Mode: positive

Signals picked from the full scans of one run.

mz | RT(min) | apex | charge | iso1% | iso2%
484.383 | 13.41 | 5.4e1 | - | - | -
424.373 | 13.41 | 5.2e1 | - | - | -
396.344 | 13.41 | 5.0e1 | - | - | -
408.361 | 13.41 | 3.8e1 | - | - | -
422.378 | 13.41 | 3.8e1 | - | - | -
156.992 | 13.41 | 3.4e1 | - | - | -
484.391 | 13.42 | 6.3e1 | - | - | -
702.546 | 13.43 | 3.5e1 | - | - | -
158.966 | 13.44 | 4.7e1 | - | - | -
151.951 | 13.45 | 3.2e1 | - | - | -
440.362 | 13.45 | 4.9e1 | - | - | -
103.507 | 13.45 | 3.0e1 | - | - | -
335.286 | 13.46 | 3.3e1 | - | - | -
526.436 | 13.49 | 5.0e1 | - | - | -
572.438 | 13.49 | 3.6e1 | 1 | 48 | -
158.964 | 13.50 | 4.1e1 | - | - | -
790.590 | 13.50 | 3.8e1 | - | - | -
658.513 | 13.51 | 4.5e1 | - | - | -
410.365 | 13.52 | 6.5e1 | - | - | -
570.453 | 13.52 | 5.2e1 | - | - | -
572.450 | 13.53 | 3.5e1 | - | - | -
512.408 | 13.53 | 3.5e1 | - | - | -
149.027 | 13.53 | 3.4e1 | - | - | -
141.960 | 13.53 | 3.4e1 | - | - | -
424.379 | 13.54 | 5.7e1 | - | - | -
468.392 | 13.54 | 3.7e1 | - | - | -
454.380 | 13.55 | 3.6e1 | - | - | -
425.216 | 13.55 | 5.1e1 | - | - | -
556.440 | 13.55 | 4.2e1 | - | - | -
834.630 | 13.56 | 4.5e1 | - | - | -
878.648 | 13.56 | 3.2e1 | - | - | -
102.508 | 13.57 | 5.5e1 | - | - | -
639.293 | 13.57 | 3.3e1 | - | - | -
154.967 | 13.57 | 3.2e1 | - | - | -
404.236 | 13.57 | 3.1e1 | - | - | -
422.374 | 13.59 | 3.7e1 | - | - | -
528.414 | 13.60 | 5.3e1 | - | - | -
526.439 | 13.60 | 4.9e1 | - | - | -
396.344 | 13.62 | 4.3e1 | - | - | -
878.637 | 13.64 | 3.7e1 | - | - | -
